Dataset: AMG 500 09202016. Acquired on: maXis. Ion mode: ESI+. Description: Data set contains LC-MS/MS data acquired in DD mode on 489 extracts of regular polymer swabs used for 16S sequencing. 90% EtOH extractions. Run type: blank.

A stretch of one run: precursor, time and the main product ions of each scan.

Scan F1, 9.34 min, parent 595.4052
Peak m/z: 179.0032 194.9958 197.0130 198.9924 213.0061 214.9857 229.0020 240.9832 247.0124 254.9980 425.1794 433.3008 434.2994 579.3755
Int.: 12.3 15.8 33.8 14.5 34.0 15.7 34.3 22.5 20.6 14.7 22.3 100.0 35.6 11.6

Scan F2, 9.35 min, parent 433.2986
Peak m/z: 194.9961 195.9958 197.0136 198.9961 210.9894 213.0083 214.9899 229.0040 232.9964 247.0127 267.0911 281.1048 351.1880 433.2982
Int.: 13.8 8.3 28.1 18.1 14.1 31.0 16.1 29.4 13.5 8.5 14.5 12.2 9.9 100.0

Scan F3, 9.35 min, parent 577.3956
Peak m/z: 238.9720 240.9845 241.9845 242.9958 254.9995 256.9824 257.0162 258.9984 409.1730 411.1884 425.2005 495.2885 509.2874 577.4017
Int.: 25.4 100.0 32.5 34.2 68.4 34.1 29.5 33.0 29.3 22.9 35.4 26.1 32.6 22.0

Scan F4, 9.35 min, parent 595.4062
Peak m/z: 194.9963 196.9728 197.0134 198.9926 213.0038 214.9883 229.0044 240.9843 247.0120 425.1802 433.2984 434.3015 435.2931 593.3749
Int.: 23.8 11.7 44.7 17.0 18.2 27.7 25.4 15.8 25.9 29.2 100.0 34.4 11.9 11.3

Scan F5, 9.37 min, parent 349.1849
Peak m/z: 145.9661 287.1498 309.0896 323.9819 347.1663 347.2240 349.1803
Int.: 7.7 7.7 7.7 4.7 31.4 7.3 100.0

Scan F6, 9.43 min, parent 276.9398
Peak m/z: 120.9589 146.9665 171.0603 187.8820 197.9555 207.8719 228.9088 230.9075 238.9089 239.0737 250.9018 252.9241 254.0584 276.9365
Int.: 9.3 8.0 9.6 9.6 5.1 4.5 21.9 100.0 8.0 8.8 8.8 7.2 7.5 7.5

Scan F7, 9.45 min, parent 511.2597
Peak m/z: 75.0245 91.0564 105.0732 143.1239 147.1200 161.1359 165.1310 268.9786 355.0891 411.1349 412.1353 495.2244 496.2297 509.2514
Int.: 25.4 58.6 59.6 23.8 71.8 100.0 46.4 48.6 41.7 52.3 30.1 85.6 26.0 28.5

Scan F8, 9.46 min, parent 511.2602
Peak m/z: 91.0583 105.0714 147.1208 161.1383 165.1297 229.0054 254.2491 254.9647 270.9957 411.1257 495.2320 496.2420 508.5087 509.2372
Int.: 46.1 28.9 73.8 100.0 48.9 22.7 26.5 70.4 40.4 44.2 65.0 31.2 23.8 24.6

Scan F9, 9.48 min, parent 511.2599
Peak m/z: 91.0565 105.0722 147.1201 148.1194 161.1354 165.1288 249.2255 254.9672 285.0056 411.1327 495.2294 508.4890 509.2592 509.3141
Int.: 47.7 35.2 66.3 27.1 100.0 26.3 14.0 18.3 14.4 24.3 27.4 14.8 28.6 18.5

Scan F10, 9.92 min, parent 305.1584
Peak m/z: 121.9625 226.8927 229.2025 230.9103 240.8878 280.9368 282.9351 290.9094 303.1408 305.1594
Int.: 18.4 15.6 7.4 29.1 12.7 13.1 10.7 8.2 29.9 100.0

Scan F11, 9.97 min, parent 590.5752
Peak m/z: 89.0591 90.0666 133.0858 151.0983 177.1128 195.1234 196.1263 310.3137 327.2030 327.3375 377.3310 385.1924 386.1913 425.1790
Int.: 14.5 2.9 12.4 3.5 6.0 100.0 7.6 8.3 5.2 2.4 3.0 4.3 3.6 12.3

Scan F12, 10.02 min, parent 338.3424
Peak m/z: 93.0705 95.0842 97.1020 114.0933 141.0418 156.1421 211.2126 212.1993 303.2883 304.3069 308.8975 321.3207 323.3233 338.3381
Int.: 25.1 23.3 17.9 23.6 17.6 21.8 19.4 17.6 20.0 16.4 19.4 25.5 14.6 100.0

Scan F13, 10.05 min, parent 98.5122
Peak m/z: 87.0046 90.9483 96.0097 97.0100
Int.: 63.9 10.3 100.0 46.1

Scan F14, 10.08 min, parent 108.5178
Peak m/z: 77.9921 80.9380 86.0061 87.0038 90.9542 95.0109 96.0093 97.0110 97.9556 98.0141 98.9506 99.0118 104.0183 106.0169
Int.: 6.0 6.0 40.2 70.6 7.7 44.0 100.0 46.6 5.7 6.0 18.2 4.8 14.4 35.6

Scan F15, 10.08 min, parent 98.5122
Peak m/z: 74.9530 86.0048 87.0044 88.0013 90.0459 90.9466 91.9500 95.0112 95.9906 96.0092 96.1205 97.0090
Int.: 8.4 21.2 100.0 9.9 15.6 20.0 8.7 16.2 23.8 81.2 6.1 44.6

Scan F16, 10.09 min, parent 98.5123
Peak m/z: 77.9968 86.0072 87.0046 88.0068 90.9481 95.0122 96.0095 97.0101
Int.: 3.3 5.7 73.4 5.9 7.2 12.3 100.0 41.2

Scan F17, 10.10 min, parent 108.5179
Peak m/z: 80.9293 86.0069 87.0058 88.9477 94.9437 95.0105 96.0090 97.0094 97.9531 98.9394 98.9505 99.9470 100.9431 105.0094
Int.: 6.7 8.1 65.3 7.4 9.7 22.3 100.0 13.5 15.7 11.6 9.3 20.9 7.1 7.4

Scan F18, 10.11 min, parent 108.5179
Peak m/z: 80.9330 86.0080 87.0047 95.0139 96.0101 97.0114 98.0208 98.9443 99.9470 104.0179 106.0190
Int.: 11.6 18.7 100.0 31.6 81.3 27.9 16.0 5.8 6.5 24.5 9.2

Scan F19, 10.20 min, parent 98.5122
Peak m/z: 86.0049 87.0045 90.9471 95.0114 96.0096 96.0727 97.0101
Int.: 2.8 78.5 4.1 12.2 100.0 2.1 5.3

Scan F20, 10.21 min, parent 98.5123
Peak m/z: 77.9980 86.0066 87.0046 90.9497 95.0121 96.0094 97.0107
Int.: 2.5 10.7 80.7 3.5 6.8 100.0 3.7

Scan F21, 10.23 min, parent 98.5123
Peak m/z: 86.0064 87.0043 89.9416 90.9477 95.0108 96.0092 97.0117
Int.: 11.9 80.6 2.1 7.9 13.9 100.0 6.3

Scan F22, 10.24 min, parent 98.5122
Peak m/z: 77.9990 86.0063 87.0037 88.9516 89.9374 90.9512 95.0112 96.0090
Int.: 15.2 49.9 100.0 5.8 5.0 9.4 12.6 73.4

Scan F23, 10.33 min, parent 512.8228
Peak m/z: 190.8720 226.8960 246.8085 274.8034 287.8297 318.7889 326.8181 336.8047 381.8033 471.7967 487.8105 489.8058 490.8079 507.8220
Int.: 10.6 39.6 11.4 9.6 10.4 17.8 10.3 27.9 38.0 14.5 20.7 100.0 18.8 21.2

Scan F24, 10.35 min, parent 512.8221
Peak m/z: 208.8838 226.8937 285.8201 287.8288 308.8098 318.7924 326.8183 336.8018 379.8058 381.7995 426.7929 487.8109 489.8090 507.8199
Int.: 16.4 39.3 13.5 17.0 24.5 19.0 14.5 43.1 14.9 30.9 16.4 15.3 100.0 17.3

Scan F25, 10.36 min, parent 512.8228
Peak m/z: 91.0562 180.8883 226.8925 263.9923 336.8012 354.8127 376.1139 381.8016 415.8065 426.7994 487.8080 489.8058 505.8297 507.8126
Int.: 10.7 11.3 30.8 14.6 11.5 13.4 10.4 30.0 10.8 11.0 17.2 100.0 14.9 30.8

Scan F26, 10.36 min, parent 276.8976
Peak m/z: 149.0243 159.9720 180.8876 190.8749 191.8834 197.8922 213.9234 215.9018 226.8925 231.9333 252.8771 253.8784 270.8867 276.8955
Int.: 18.9 31.0 14.7 15.8 14.5 21.9 32.5 38.0 73.4 31.5 31.3 100.0 28.5 30.2

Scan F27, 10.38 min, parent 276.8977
Peak m/z: 113.9657 159.9688 180.8889 198.9002 208.8859 213.9225 215.9036 226.8935 231.9387 252.8712 253.8833 254.9503 270.8881 276.8965
Int.: 20.3 13.5 44.1 34.4 15.8 54.5 21.7 42.1 13.6 38.2 100.0 19.3 14.7 57.1

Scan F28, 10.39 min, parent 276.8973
Peak m/z: 169.9322 180.8897 197.8916 201.9251 213.8842 213.9249 215.9005 219.9353 226.8958 231.8977 231.9380 252.8737 253.8809 276.8999
Int.: 35.6 36.7 23.8 27.6 27.6 43.2 45.2 20.7 38.5 18.0 18.9 59.2 100.0 37.7

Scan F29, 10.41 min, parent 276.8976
Peak m/z: 149.0279 169.9361 180.8904 195.8759 198.9009 203.9360 213.8911 213.9247 215.9026 226.8935 231.9333 252.8740 253.8784 276.8982
Int.: 22.6 15.9 28.8 19.4 18.3 16.5 20.7 28.8 52.1 48.8 25.9 32.0 100.0 34.6

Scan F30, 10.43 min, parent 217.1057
Peak m/z: 117.9730 146.9634 155.9771 159.9715 164.9417 176.9393 180.8851 187.9331 193.9885 194.9787 198.8969 209.8944 213.8874 217.1060
Int.: 19.3 17.9 12.1 13.5 11.9 9.8 9.8 12.6 10.0 10.2 12.1 22.8 9.8 100.0

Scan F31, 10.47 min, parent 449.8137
Peak m/z: 172.8626 190.8737 208.8838 226.8952 254.8943 296.8065 314.8174 326.8145 334.8120 336.8012 354.8169 381.8006 426.7979 444.8069
Int.: 18.9 22.8 24.2 94.5 27.9 19.6 22.7 21.4 33.2 64.4 100.0 43.8 60.4 36.2

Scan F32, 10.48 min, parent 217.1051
Peak m/z: 90.9465 113.9654 131.9457 132.9677 155.9746 157.9758 159.9655 180.8913 187.9388 192.9765 198.9002 202.8765 203.9525 217.1060
Int.: 7.9 8.4 18.3 10.9 42.3 10.6 14.1 8.9 20.0 10.9 9.7 9.7 10.2 100.0

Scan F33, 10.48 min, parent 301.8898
Peak m/z: 190.8715 197.8932 198.8995 208.8844 213.8858 215.9018 224.8988 226.8947 251.8837 253.8816 254.8833 274.9027 280.8686 298.8797
Int.: 13.8 15.8 31.7 34.1 20.0 16.6 28.4 100.0 25.4 29.2 18.1 16.7 32.7 18.7

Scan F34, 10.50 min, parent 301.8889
Peak m/z: 180.8863 198.8988 208.8819 211.8916 213.8927 215.9050 224.8971 226.8941 251.8876 253.8810 254.8908 276.9078 280.8667 298.8766
Int.: 60.4 54.8 47.4 18.7 18.3 30.3 55.6 100.0 27.3 53.6 54.8 23.5 42.6 35.3

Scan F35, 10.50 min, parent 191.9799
Peak m/z: 95.0839 105.9624 107.9594 112.9847 123.9647 125.9655 128.9679 149.9571 151.9870 155.9740 158.9647 167.9656 168.9667 169.9592
Int.: 14.3 66.2 33.5 12.6 33.8 18.9 13.2 56.7 14.3 12.3 28.7 100.0 14.6 22.9

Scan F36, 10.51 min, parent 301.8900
Peak m/z: 178.8923 180.8884 195.8729 198.8970 208.8876 224.8988 226.8934 251.8857 253.8824 254.8898 276.9009 280.8719 281.8738 298.8863
Int.: 18.2 33.9 13.8 22.6 18.8 53.7 100.0 18.2 51.0 25.0 15.1 19.6 14.8 18.8

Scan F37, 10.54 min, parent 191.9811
Peak m/z: 102.9516 105.9618 107.9645 123.9649 125.9655 131.9777 133.9591 141.9861 146.9790 149.9511 167.9634 174.1132 179.8909 181.0431
Int.: 19.0 100.0 17.8 46.6 13.2 14.1 15.3 13.5 32.2 59.5 60.4 13.8 13.8 12.6

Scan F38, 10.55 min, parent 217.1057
Peak m/z: 113.9691 118.9423 130.9646 155.9708 163.9741 174.9799 193.9883 194.9347 194.9849 195.0096 211.1700 212.9513 214.9412 217.1048
Int.: 7.0 4.7 5.5 14.5 8.4 5.0 11.0 5.0 7.1 6.6 6.6 8.2 5.2 100.0

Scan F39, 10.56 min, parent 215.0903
Peak m/z: 84.9388 88.9524 141.9826 143.1078 144.9790 149.9434 186.9344 190.9928 197.0785 200.9461 205.9393 211.9382 212.9468 215.0900
Int.: 9.3 11.8 7.4 7.9 9.7 10.2 7.4 8.8 7.7 10.0 7.7 8.1 9.3 100.0

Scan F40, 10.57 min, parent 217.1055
Peak m/z: 113.9625 119.9502 128.8660 131.9757 145.9877 155.9755 162.9687 175.9769 176.9799 182.9909 201.9363 203.9397 213.8880 217.1063
Int.: 14.6 5.1 6.6 21.7 9.9 8.1 7.7 6.3 5.1 5.1 5.6 7.8 10.4 100.0

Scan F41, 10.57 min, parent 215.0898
Peak m/z: 96.9377 97.9681 113.9617 131.9294 131.9740 143.9998 149.9404 152.8551 155.9702 157.9900 169.9345 203.9415 209.9786 215.0894
Int.: 8.1 8.5 13.2 10.0 9.6 8.3 9.4 8.7 8.1 11.9 19.8 13.4 9.4 100.0

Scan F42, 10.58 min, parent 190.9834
Peak m/z: 105.9625 113.9633 121.9659 123.9651 125.9683 131.9592 143.9735 144.9819 146.9827 149.9535 155.9783 166.9442 167.9641 178.9919
Int.: 11.1 16.8 100.0 23.5 7.6 10.7 14.4 13.8 11.1 12.8 16.0 8.6 85.1 17.5

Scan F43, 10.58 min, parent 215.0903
Peak m/z: 113.9612 114.9605 117.9335 126.9685 131.9207 133.9298 133.9724 156.9790 167.9496 168.9238 170.9464 178.9184 203.8923 215.0902
Int.: 7.4 8.7 8.7 9.0 8.4 8.2 8.7 8.7 7.9 15.3 7.9 14.5 10.6 100.0

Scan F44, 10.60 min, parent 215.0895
Peak m/z: 146.0012 149.9409 155.9787 156.9768 160.9146 161.9158 169.9310 178.9856 187.9547 196.0299 200.9491 203.9379 205.0175 215.0893
Int.: 8.6 15.8 16.3 10.9 9.7 9.2 9.5 11.7 12.9 10.3 11.2 13.5 9.7 100.0

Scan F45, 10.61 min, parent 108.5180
Peak m/z: 86.0067 87.0034 95.0096 96.0077 104.0206
Int.: 39.9 100.0 10.1 91.7 8.6

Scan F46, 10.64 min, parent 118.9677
Peak m/z: 90.9476 94.9440 94.9711 98.0602 103.9566 116.9740 118.9672
Int.: 100.0 66.0 56.1 34.1 29.7 57.1 80.3

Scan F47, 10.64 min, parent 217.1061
Peak m/z: 88.9542 95.0857 114.9679 117.9748 128.0224 131.9529 155.9733 162.0814 164.9081 170.9786 171.9327 176.9642 202.9648 217.1057
Int.: 8.5 9.9 7.3 17.0 9.1 9.1 15.1 6.9 7.7 7.5 6.5 6.3 7.9 100.0

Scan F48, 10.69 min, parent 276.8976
Peak m/z: 149.0226 169.9321 177.8771 211.9264 213.8902 213.9218 215.9057 226.8947 231.9307 241.8822 252.8703 253.8812 270.8854 276.8942
Int.: 9.7 21.7 8.6 9.7 8.7 32.1 20.8 21.9 42.6 14.1 10.2 100.0 14.2 14.9

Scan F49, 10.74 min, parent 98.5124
Peak m/z: 86.0076 87.0040 89.9612 95.0151 96.0107 96.0938
Int.: 13.9 48.6 13.9 27.4 100.0 4.5

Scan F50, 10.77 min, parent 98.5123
Peak m/z: 74.9521 86.0064 87.0048 90.9478 95.0116 96.0094 96.0764
Int.: 2.1 7.4 57.3 5.6 5.7 100.0 3.5

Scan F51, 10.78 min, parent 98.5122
Peak m/z: 77.9912 85.0064 86.0078 87.0037 90.0063 90.9484 95.0130 96.0100 96.1191 97.0091
Int.: 4.2 2.2 17.9 59.8 3.8 8.5 23.6 100.0 2.9 7.1

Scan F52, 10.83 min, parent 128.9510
Peak m/z: 85.0405 94.9620 114.9735 116.9702 117.0275 128.9530
Int.: 10.5 11.6 55.2 22.7 19.5 100.0

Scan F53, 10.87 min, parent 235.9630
Peak m/z: 92.9489 112.1484 116.9621 137.9609 155.9772 169.9331 201.9245 204.9475 207.0297 207.0571 211.9270 213.9232 213.9601 224.9494
Int.: 20.9 26.0 23.7 25.1 75.8 27.0 36.3 35.4 40.0 25.1 24.6 100.0 31.2 28.8

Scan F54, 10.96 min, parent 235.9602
Peak m/z: 155.9756 168.9233 169.9333 172.8770 182.9896 186.9372 186.9679 203.8792 206.9455 207.0298 213.9209 219.8831 223.9688 229.8083
Int.: 78.6 70.0 71.4 62.8 78.6 87.2 71.4 75.7 72.9 81.4 100.0 71.4 67.1 62.8

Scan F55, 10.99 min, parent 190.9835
Peak m/z: 84.9594 105.9641 111.1160 119.9779 121.9669 122.9674 123.9674 125.9642 138.9606 144.9850 151.9497 157.9820 159.9727 167.9631
Int.: 8.9 19.4 7.2 8.7 100.0 12.7 39.8 16.9 8.0 12.1 10.1 8.3 7.6 55.0

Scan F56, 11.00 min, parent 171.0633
Peak m/z: 102.9455 107.9623 113.9641 118.9451 125.9686 129.9773 130.9686 139.9904 143.9744 146.9605 146.9792 148.9771 165.9669 171.0637
Int.: 21.3 16.0 13.7 13.7 16.3 14.8 13.3 12.9 31.2 18.6 12.5 52.1 14.1 100.0

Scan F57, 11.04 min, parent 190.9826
Peak m/z: 103.9437 105.9619 107.9595 121.9658 123.9695 143.9948 144.9821 149.9510 153.9549 155.9722 163.0080 167.9651 169.0314 179.9983
Int.: 6.9 22.9 7.0 100.0 19.1 6.9 26.8 14.2 8.2 9.4 7.7 57.0 6.9 6.4

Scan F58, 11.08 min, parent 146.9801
Peak m/z: 90.9496 91.9492 105.9561 118.9679 119.9725 121.9654 122.9696 123.9635 128.9522 135.0230 136.9552 136.9881 140.9485 146.9809
Int.: 10.2 5.6 6.4 20.0 11.2 6.0 11.0 100.0 17.2 10.4 19.4 6.4 7.2 23.8

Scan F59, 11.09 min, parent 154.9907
Peak m/z: 84.9537 90.9468 100.9437 108.9613 109.9387 113.9582 131.9740 141.9686 148.9751 149.9579
Int.: 7.1 27.0 18.8 10.7 5.8 17.5 100.0 7.5 24.0 10.4

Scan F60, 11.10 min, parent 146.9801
Peak m/z: 114.9701 115.0367 118.9402 118.9683 121.9715 122.9664 123.9637 124.9536 128.9444 129.9814 131.9744 133.0247 133.9597 146.9825
Int.: 9.5 6.3 9.9 4.7 4.9 5.5 100.0 5.6 7.2 5.0 4.4 7.4 11.0 20.2

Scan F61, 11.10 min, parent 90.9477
Peak m/z: 85.0019 87.0042 87.9472 88.0048 90.9492
Int.: 22.4 100.0 23.6 77.6 48.3

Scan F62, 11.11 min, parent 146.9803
Peak m/z: 77.9402 107.9503 114.9751 118.0650 118.9677 119.9763 121.9623 122.9714 123.9642 131.9769 132.9582 141.9568 144.0351 146.9815
Int.: 5.2 6.2 9.4 6.9 6.9 13.3 6.6 9.5 100.0 5.9 5.1 4.3 6.1 14.7

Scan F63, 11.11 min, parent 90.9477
Peak m/z: 87.0039 88.0220 90.9502
Int.: 52.2 100.0 87.0

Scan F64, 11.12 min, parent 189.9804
Peak m/z: 84.9593 87.0434 105.9627 106.9649 121.9667 123.9755 144.9828 147.9508 148.9519 153.9571 166.9640 167.9671 173.9788 183.9496
Int.: 9.1 4.5 9.0 5.7 100.0 5.2 14.4 6.3 5.3 5.2 7.6 13.5 4.8 4.4

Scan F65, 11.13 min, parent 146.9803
Peak m/z: 89.9411 105.9489 113.9641 117.9788 119.9743 120.9645 121.0751 121.9645 122.9613 123.9642 128.9507 131.9764 142.0232 146.9792
Int.: 6.0 4.5 4.8 4.4 4.2 4.4 4.4 21.8 5.6 100.0 11.4 10.1 4.8 9.8

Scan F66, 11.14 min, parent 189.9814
Peak m/z: 105.0464 105.9621 114.9726 120.9661 121.9667 123.9685 143.9808 144.9821 145.9650 146.9848 165.9632 166.9675 167.9629 183.9642
Int.: 4.3 8.3 4.2 7.5 100.0 11.7 5.1 11.7 5.0 4.9 7.0 9.3 21.8 6.1

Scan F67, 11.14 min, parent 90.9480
Peak m/z: 87.0033 87.5052 88.0204 90.9479
Int.: 42.9 100.0 7.4 17.0

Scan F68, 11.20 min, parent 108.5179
Peak m/z: 86.0058 87.0048 88.0325 88.0815 90.9449 92.0201 95.0114 96.0106 98.0148
Int.: 53.0 66.2 12.8 6.8 12.0 4.5 25.2 100.0 16.5

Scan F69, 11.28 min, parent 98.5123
Peak m/z: 77.9991 86.0057 87.0049 90.9494 95.0121 96.0094 97.0092
Int.: 11.8 10.4 79.9 5.2 7.9 100.0 4.5

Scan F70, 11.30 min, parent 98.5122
Peak m/z: 77.9983 86.0059 87.0039 88.9537 90.9473 95.0119 96.0091 97.0083
Int.: 3.1 5.8 67.6 3.1 4.2 10.4 100.0 2.8

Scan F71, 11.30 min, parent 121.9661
Peak m/z: 80.9405 82.0162 90.9492 95.0521 99.9473 113.9616 118.9667 121.9664
Int.: 3.9 7.5 17.5 8.3 5.5 14.9 7.7 100.0

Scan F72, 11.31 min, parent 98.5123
Peak m/z: 77.9983 86.0069 87.0044 88.0050 90.9470 95.0115 96.0095 96.1269 97.0102
Int.: 3.9 10.2 72.9 2.0 6.7 11.9 100.0 2.5 4.1

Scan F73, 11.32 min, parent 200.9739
Peak m/z: 90.9473 114.9720 116.9656 117.9356 128.9524 133.9926 142.1637 146.9642 149.9880 155.9719 158.9603 176.9719 177.9553 200.9740
Int.: 56.4 21.8 19.6 18.1 36.1 18.7 17.4 18.7 18.1 14.6 44.8 100.0 53.9 37.1

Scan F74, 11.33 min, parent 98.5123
Peak m/z: 86.0061 87.0047 90.9450 95.0122 96.0092
Int.: 11.3 73.1 4.3 8.0 100.0

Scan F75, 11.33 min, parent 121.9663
Peak m/z: 87.9423 98.9400 99.9484 105.0658 106.9602 111.9740 113.9659 117.9550 121.9668
Int.: 7.9 7.7 5.6 7.2 12.6 6.5 15.8 7.2 100.0

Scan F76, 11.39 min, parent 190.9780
Peak m/z: 90.9527 100.9728 108.8935 117.0573 121.9649 123.9645 131.9685 144.9797 149.9519 167.0052 167.9583 168.9415 173.9927 179.0828
Int.: 8.0 10.1 12.6 9.4 100.0 18.6 12.3 15.5 8.2 8.2 19.3 8.2 11.6 11.4

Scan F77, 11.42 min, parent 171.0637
Peak m/z: 90.9038 102.0344 107.9504 117.9806 126.9241 134.9960 144.9311 148.0425 149.9391 154.9622 158.9609 165.9834 167.2019 171.0630
Int.: 10.0 10.4 25.1 9.6 12.7 13.5 13.1 13.1 31.3 13.1 12.4 15.4 15.4 100.0

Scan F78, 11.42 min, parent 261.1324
Peak m/z: 127.9631 149.9846 204.9417 207.8796 212.9861 226.1362 233.0660 236.9202 238.0332 238.9577 241.1929 243.9010 259.1518 261.1322
Int.: 5.1 4.9 4.9 5.6 4.4 8.4 4.5 6.1 4.7 5.6 5.1 5.6 13.5 100.0

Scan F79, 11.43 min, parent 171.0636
Peak m/z: 109.1012 116.9473 129.9382 131.9296 135.1134 146.9817 149.9418 151.9576 171.0653
Int.: 15.9 12.5 9.5 8.6 9.9 9.1 26.3 12.5 100.0

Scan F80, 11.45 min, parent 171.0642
Peak m/z: 90.9034 106.9185 114.9690 118.9785 125.9619 131.9304 134.9785 140.9898 147.9444 147.9770 148.9760 165.9778 167.9504 171.0639
Int.: 8.5 8.5 9.7 8.8 6.9 10.4 11.3 10.7 7.9 10.1 34.6 8.8 21.1 100.0

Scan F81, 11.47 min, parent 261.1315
Peak m/z: 96.0900 101.0592 140.0447 146.9666 163.0024 166.9794 198.9038 214.9299 221.0104 230.0043 235.0616 239.7757 257.8506 259.1143
Int.: 60.3 51.7 41.4 32.8 86.2 50.0 51.7 39.7 46.5 93.1 94.8 32.8 62.1 100.0

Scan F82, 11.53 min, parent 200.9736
Peak m/z: 109.0479 129.9531 131.9429 132.9665 135.9453 138.9686 148.9774 153.9568 155.9759 156.9800 161.0933 177.9290 177.9515 200.9702
Int.: 10.9 13.3 11.2 16.3 10.9 12.2 11.9 20.1 31.3 48.3 14.6 14.3 31.6 100.0

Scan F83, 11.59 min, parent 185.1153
Peak m/z: 98.9698 105.0422 114.9646 117.9770 128.9245 131.9718 143.9568 155.9778 157.9807 161.9296 161.9715 163.9400 181.9518 185.1148
Int.: 8.1 4.7 3.7 13.3 4.3 5.8 8.9 4.8 4.0 3.2 15.7 3.2 5.9 100.0

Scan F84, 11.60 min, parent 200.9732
Peak m/z: 114.9453 115.9553 128.1008 128.9536 132.9622 149.9620 149.9853 153.9585 155.9769 156.9778 157.9777 176.9692 177.9569 200.9704
Int.: 23.1 12.2 16.8 12.9 28.0 14.0 22.4 14.3 30.1 11.5 11.5 17.8 21.0 100.0

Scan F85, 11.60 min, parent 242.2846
Peak m/z: 83.0815 85.1006 162.1097 166.9094 219.9801
Int.: 54.7 56.6 100.0 98.1 75.5

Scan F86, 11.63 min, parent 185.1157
Peak m/z: 93.0578 116.0384 118.9629 134.9559 139.9677 155.9773 156.9754 160.9714 161.9439 163.9455 179.9170 181.9500 185.1166
Int.: 9.0 7.2 11.8 11.5 13.1 9.7 11.2 20.9 7.8 12.5 14.3 6.9 100.0

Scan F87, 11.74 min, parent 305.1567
Peak m/z: 113.0571 121.9633 129.0740 149.9595 151.0946 161.1247 199.1686 213.0589 214.0614 240.8930 248.1949 274.8506 303.1403 305.1566
Int.: 13.5 20.1 15.1 12.0 14.3 11.6 17.8 16.2 10.8 15.8 13.1 12.4 57.1 100.0

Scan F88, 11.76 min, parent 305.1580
Peak m/z: 81.0689 121.1023 131.0588 131.9516 167.9651 168.0048 175.9746 204.1411 222.8690 248.0362 289.1993 293.7546 303.1461 305.1550
Int.: 8.0 9.5 8.0 10.0 9.7 9.5 11.2 8.9 12.6 9.5 11.2 16.0 40.1 100.0

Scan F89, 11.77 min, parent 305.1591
Peak m/z: 85.0979 107.0477 144.1436 150.9711 155.0237 189.0868 191.9387 214.0249 214.9851 233.8688 243.2002 303.0893 303.1440 305.1573
Int.: 7.2 9.4 6.5 9.8 11.4 10.4 14.3 6.5 14.0 6.5 12.1 6.8 12.7 100.0

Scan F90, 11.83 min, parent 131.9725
Peak m/z: 121.9658 123.8538
Int.: 100.0 5.5

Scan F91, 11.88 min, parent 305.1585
Peak m/z: 97.1031 99.1177 113.0520 116.0394 120.0767 155.0185 195.0056 203.0840 228.8749 285.3073 292.2068 303.1104 303.1479 305.1585
Int.: 9.6 11.0 10.1 9.0 8.7 18.3 10.1 10.1 9.9 11.0 10.4 9.9 23.5 100.0
